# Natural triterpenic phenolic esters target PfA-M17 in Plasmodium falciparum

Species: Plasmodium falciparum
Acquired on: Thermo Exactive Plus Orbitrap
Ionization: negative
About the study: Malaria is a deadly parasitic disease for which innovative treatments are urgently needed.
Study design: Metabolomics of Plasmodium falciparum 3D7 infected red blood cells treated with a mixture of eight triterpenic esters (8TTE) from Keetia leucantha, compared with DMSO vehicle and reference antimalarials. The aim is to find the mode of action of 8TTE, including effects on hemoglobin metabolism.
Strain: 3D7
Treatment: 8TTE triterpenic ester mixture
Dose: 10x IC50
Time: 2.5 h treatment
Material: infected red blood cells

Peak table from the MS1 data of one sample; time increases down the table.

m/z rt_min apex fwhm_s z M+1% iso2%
721.545 19.39 6.6e5 6 - - -
649.488 19.39 6.5e5 3 - - -
716.530 19.39 6.2e5 4 - - -
688.487 19.39 5.9e5 4 - - -
692.482 19.39 5.8e5 3 - - -
683.492 19.39 5.7e5 4 - - -
664.451 19.39 5.2e5 6 - - -
663.466 19.39 5.1e5 8 - - -
720.513 19.39 5.1e5 4 - - -
656.482 19.39 4.9e5 6 - - -
682.461 19.39 4.7e5 6 - - -
349.188 19.39 4.3e5 11 - - -
626.545 19.39 4.2e5 6 - - -
664.597 19.39 3.9e5 3 - - -
313.212 19.40 3.3e6 10 1 18 -
607.503 19.40 8.9e5 4 1 40 -
694.570 19.40 8.2e5 4 - - -
681.513 19.40 7.0e5 5 - - -
690.503 19.40 6.5e5 4 - - -
589.419 19.40 4.9e5 3 - - -
614.435 19.40 4.6e5 10 - - -
739.556 19.40 4.2e5 4 - - -
623.497 19.40 4.1e5 3 - - -
709.508 19.40 4.1e5 3 - - -
649.550 19.40 3.8e5 4 - - -
485.430 19.40 3.8e5 4 - - -
387.325 19.41 3.8e6 6 1 19 99
357.274 19.41 3.3e6 6 1 22 -
386.326 19.41 2.8e6 6 - - -
290.196 19.41 2.0e6 21 1 17 -
668.482 19.41 1.1e6 6 1 39 -
665.519 19.41 7.9e5 4 - - -
269.222 19.41 6.0e5 13 - - -
566.414 19.41 5.6e5 11 - - -
648.456 19.41 4.9e5 16 - - -
707.492 19.41 4.9e5 4 - - -
557.487 19.41 4.5e5 5 - - -
330.246 19.41 4.1e5 6 - - -
537.388 19.42 4.1e6 4 1 31 -
568.430 19.42 2.6e6 5 1 32 -
356.206 19.42 2.6e6 7 1 19 -
373.232 19.42 2.0e6 13 - - -
716.482 19.42 1.7e6 4 1 33 -
311.204 19.42 1.2e6 6 - - -
473.282 19.42 9.9e5 6 - - -
652.489 19.42 9.7e5 6 1 33 -
553.420 19.42 9.3e5 5 - - -
665.482 19.42 9.1e5 4 1 30 -
719.529 19.42 8.4e5 5 - - -
552.408 19.42 8.4e5 6 - - -
662.581 19.42 8.4e5 6 1 47 -
579.471 19.42 8.1e5 3 - - -
543.222 19.42 7.3e5 4 - - -
678.466 19.42 6.6e5 4 - - -
472.286 19.42 5.5e5 6 - - -
566.451 19.42 5.4e5 8 - - -
591.435 19.42 4.7e5 5 - - -
610.550 19.42 4.7e5 5 - - -
582.409 19.42 4.4e5 4 - - -
429.275 19.42 4.1e5 4 - - -
707.529 19.42 4.0e5 4 - - -
622.477 19.42 3.9e5 4 - - -
297.253 19.42 3.8e5 6 - - -
684.478 19.42 3.7e5 4 - - -
265.191 19.43 2.1e6 6 1 17 -
469.362 19.43 1.3e6 5 1 31 -
527.477 19.43 1.2e6 4 1 30 -
535.409 19.43 1.1e6 5 1 30 -
617.414 19.43 7.5e5 4 - - -
330.207 19.43 5.5e5 4 - - -
681.477 19.43 4.4e5 4 - - -
320.222 19.44 2.5e6 6 1 24 -
408.237 19.44 2.2e6 6 1 23 -
593.523 19.44 2.0e6 4 1 35 -
625.513 19.44 1.5e6 4 1 34 -
293.186 19.44 1.4e6 7 - - -
634.477 19.44 1.2e6 10 1 42 -
569.415 19.44 6.9e5 8 - - -
366.300 19.44 6.5e5 5 - - -
620.461 19.44 4.6e5 7 - - -
374.214 19.44 4.5e5 7 - - -
331.120 19.44 4.1e5 4 - - -
703.534 19.45 1.4e6 4 1 42 -
567.398 19.45 1.3e6 4 1 36 -
565.419 19.45 9.7e5 6 1 37 -
604.467 19.45 9.5e5 4 1 43 -
499.373 19.45 8.6e5 3 - - -
336.289 19.45 7.2e5 5 - - -
638.473 19.45 5.8e5 8 - - -
581.414 19.46 1.7e6 6 1 33 -
360.218 19.46 1.7e6 4 - - -
598.441 19.46 6.4e5 22 - - -
737.541 19.46 5.9e5 3 - - -
691.497 19.46 5.7e5 4 - - -
610.441 19.46 5.3e5 10 - - -
583.430 19.46 4.5e5 4 - - -
263.128 19.46 4.2e5 3 - - -
650.543 19.46 3.9e5 7 - - -
384.274 19.47 1.0e6 5 - - -
622.440 19.47 7.4e5 5 - - -
404.225 19.47 5.5e5 4 - - -
594.409 19.47 4.3e5 12 - - -
636.529 19.48 2.8e6 6 1 39 -
341.315 19.48 1.9e6 19 1 20 -
357.227 19.48 1.4e6 12 1 22 -
592.430 19.48 1.1e6 4 1 33 -
263.212 19.48 1.0e6 5 - - -
359.209 19.48 7.8e5 4 - - -
620.424 19.48 6.2e5 4 - - -
373.241 19.48 5.2e5 12 - - -
630.446 19.48 5.2e5 3 - - -
277.191 19.48 4.7e5 15 - - -
301.248 19.48 4.4e5 7 - - -
550.383 19.48 3.8e5 4 - - -
279.159 19.49 3.8e6 4 1 18 -
323.233 19.49 3.4e6 5 1 19 -
278.175 19.49 3.2e6 6 1 17 -
609.456 19.49 2.4e6 4 1 36 -
280.178 19.49 1.9e6 4 1 20 -
306.206 19.49 1.3e6 12 - - -
355.295 19.49 1.0e6 11 - - -
588.399 19.49 7.8e5 4 - - -
589.383 19.49 6.1e5 3 - - -
552.399 19.49 5.7e5 5 - - -
702.503 19.49 5.6e5 5 - - -
606.409 19.49 5.6e5 5 - - -
356.262 19.49 5.1e5 10 - - -
342.208 19.49 5.1e5 3 - - -
619.441 19.49 4.9e5 3 - - -
636.493 19.49 4.3e5 5 - - -
375.240 19.49 4.2e5 9 - - -
536.368 19.50 3.0e6 4 1 28 -
590.415 19.50 2.4e6 3 1 39 -
294.206 19.50 2.3e6 6 1 20 18
349.248 19.50 2.1e6 8 1 21 -
265.180 19.50 1.0e6 7 - - -
633.445 19.50 1.0e6 4 1 33 -
295.238 19.50 8.4e5 6 - - -
452.384 19.50 8.4e5 7 - - -
413.336 19.50 8.2e5 8 - - -
354.263 19.50 7.7e5 16 - - -
603.435 19.50 6.9e5 5 - - -
451.316 19.50 5.2e5 6 - - -
310.237 19.50 4.7e5 7 - - -
374.236 19.50 3.8e5 10 - - -
258.170 19.50 3.8e5 6 - - -
427.243 19.50 3.8e5 4 - - -
409.269 19.50 2.1e6 7 1 25 -
615.435 19.50 6.2e5 4 - - -
385.225 19.50 5.1e5 5 - - -
391.272 19.50 4.5e5 5 - - -
469.326 19.50 4.4e5 6 - - -
636.419 19.50 4.3e5 3 - - -
483.305 19.50 4.3e5 6 - - -
745.509 19.50 4.2e5 3 - - -
316.226 19.51 2.4e6 5 1 23 -
561.388 19.51 7.5e5 7 - - -
359.225 19.51 5.0e5 13 - - -
435.284 19.52 3.6e6 9 1 27 -
370.214 19.52 2.3e6 6 1 28 40
373.261 19.52 1.7e6 8 1 23 31
661.549 19.52 1.5e6 6 1 49 -
422.289 19.52 1.3e6 6 1 27 -
467.347 19.52 1.0e6 6 1 24 -
644.461 19.52 9.3e5 4 - - -
492.367 19.52 8.9e5 3 - - -
332.269 19.52 4.8e5 5 - - -
332.222 19.53 2.0e6 6 1 24 -
386.209 19.53 8.3e5 6 - - -
278.211 19.53 4.1e5 10 - - -
747.561 19.53 4.0e5 3 - - -
433.269 19.53 3.9e5 7 - - -
315.227 19.54 2.5e6 7 1 14 23
340.303 19.54 7.4e5 7 - - -
497.430 19.54 4.5e5 3 - - -
367.222 19.54 4.1e5 10 - - -
441.404 19.55 1.5e6 6 1 31 -
256.227 19.55 5.5e5 4 - - -
364.259 19.55 3.8e5 12 - - -
329.243 19.56 4.0e6 5 1 19 -
346.222 19.56 2.8e6 5 1 20 -
318.227 19.56 2.1e6 12 1 16 -
325.248 19.56 1.9e6 7 1 19 -
316.248 19.56 1.8e6 5 1 20 -
322.237 19.56 1.3e6 8 - - -
305.207 19.56 7.6e5 5 - - -
274.201 19.56 6.9e5 7 - - -
258.206 19.56 6.0e5 6 - - -
465.295 19.56 4.6e5 7 - - -
319.214 19.56 4.5e5 9 - - -
377.243 19.56 4.2e5 48 - - -
416.300 19.56 4.1e5 4 - - -
374.253 19.56 3.9e5 4 - - -
494.394 19.56 3.7e5 3 - - -
375.276 19.57 3.5e6 7 1 23 30
339.300 19.57 3.4e6 7 - - -
340.248 19.57 2.0e6 6 1 20 -
347.232 19.57 1.1e6 13 - - -
413.264 19.57 9.5e5 15 - - -
361.225 19.57 6.2e5 5 - - -
